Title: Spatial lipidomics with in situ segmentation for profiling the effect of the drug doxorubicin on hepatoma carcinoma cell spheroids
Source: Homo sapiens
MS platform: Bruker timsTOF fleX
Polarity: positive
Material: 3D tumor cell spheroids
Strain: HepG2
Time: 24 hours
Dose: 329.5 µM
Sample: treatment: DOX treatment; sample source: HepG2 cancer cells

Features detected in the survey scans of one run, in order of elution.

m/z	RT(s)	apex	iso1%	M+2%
364.810	37	9.6e3	-	-
246.806	37	8.9e3	-	-
494.715	37	8.8e3	-	-
380.820	37	5.5e3	-	-
274.270	37	5.3e3	16	-
452.726	37	4.4e3	-	-
384.811	37	4.3e3	-	-
337.824	37	4.2e3	-	-
250.915	37	5.2e3	-	-
386.811	37	5.0e3	-	-
570.918	38	1.1e4	28	11
357.973	38	7.5e3	-	-
587.921	38	6.2e3	30	9
359.972	38	6.2e3	31	-
723.935	38	4.7e3	32	-
375.983	38	4.5e3	-	-
365.100	38	4.1e3	-	-
274.270	38	4.5e3	-	-
247.085	38	4.3e3	-	-
357.972	39	1.0e4	28	46
570.918	39	9.5e3	24	9
365.013	39	6.2e3	15	-
375.983	39	5.1e3	28	11
587.920	39	5.0e3	32	-
247.084	39	3.9e3	-	-
274.039	39	4.9e3	-	-
497.981	39	5.5e3	42	-
570.918	39	1.5e4	29	7
357.973	39	1.3e4	23	47
587.921	39	8.4e3	27	-
375.983	39	7.5e3	25	-
723.935	39	4.7e3	32	-
777.853	39	4.5e3	-	-
719.939	39	4.3e3	46	26
569.911	39	4.1e3	-	-
247.084	39	4.0e3	-	-
273.035	40	1.8e4	17	-
357.973	40	6.9e3	-	-
274.270	40	4.0e3	-	-
375.983	40	4.0e3	-	-
570.918	40	1.3e4	-	-
357.973	40	1.1e4	-	-
375.983	40	6.9e3	-	-
359.972	41	4.5e3	-	-
274.270	41	4.1e3	-	-
250.916	41	3.9e3	-	-
570.918	42	8.0e3	-	-
357.973	42	7.8e3	-	-
587.920	42	4.9e3	-	-
375.983	42	4.6e3	-	-
433.233	42	6.9e3	-	-
344.965	43	1.9e4	-	-
357.973	43	6.0e3	-	-
359.972	43	4.0e3	-	-
274.270	43	4.2e3	22	-
344.964	44	1.9e4	21	-
357.973	44	6.5e3	-	-
365.013	44	1.1e4	-	-
347.002	44	6.9e3	24	-
570.918	44	6.8e3	26	-
433.233	44	5.7e3	-	-
359.972	44	4.8e3	-	-
375.983	44	4.5e3	-	-
247.084	44	4.0e3	20	-
587.920	44	4.0e3	31	8
357.973	45	5.0e3	-	-
344.965	45	9.4e3	-	-
365.013	45	6.0e3	-	-
433.233	46	1.0e4	34	-
245.041	46	4.1e3	-	-
357.973	46	7.7e3	24	64
274.270	46	5.9e3	14	-
570.918	46	5.3e3	30	14
375.983	46	4.9e3	28	11
497.981	46	4.6e3	39	13
365.012	46	6.1e3	-	-
570.918	47	2.2e4	30	8
587.920	47	1.5e4	25	7
497.982	47	8.0e3	36	11
569.910	47	6.3e3	-	-
777.853	47	5.7e3	58	16
723.934	47	5.4e3	32	13
379.977	47	5.0e3	-	-
357.973	47	9.8e3	25	89
375.983	47	5.8e3	28	-
245.041	47	3.9e3	-	-
433.233	47	5.6e3	-	-
274.270	47	4.1e3	-	-
250.916	47	7.1e3	-	-
267.918	47	4.4e3	-	-
570.918	48	1.3e4	27	-
247.084	48	4.4e3	-	-
723.935	48	4.2e3	36	-
719.940	48	3.9e3	45	27
274.270	48	5.1e3	-	-
383.949	48	3.9e3	-	-
777.853	48	4.4e3	66	-
587.921	48	8.6e3	27	9
570.918	48	1.4e4	27	11
357.973	48	1.4e4	26	-
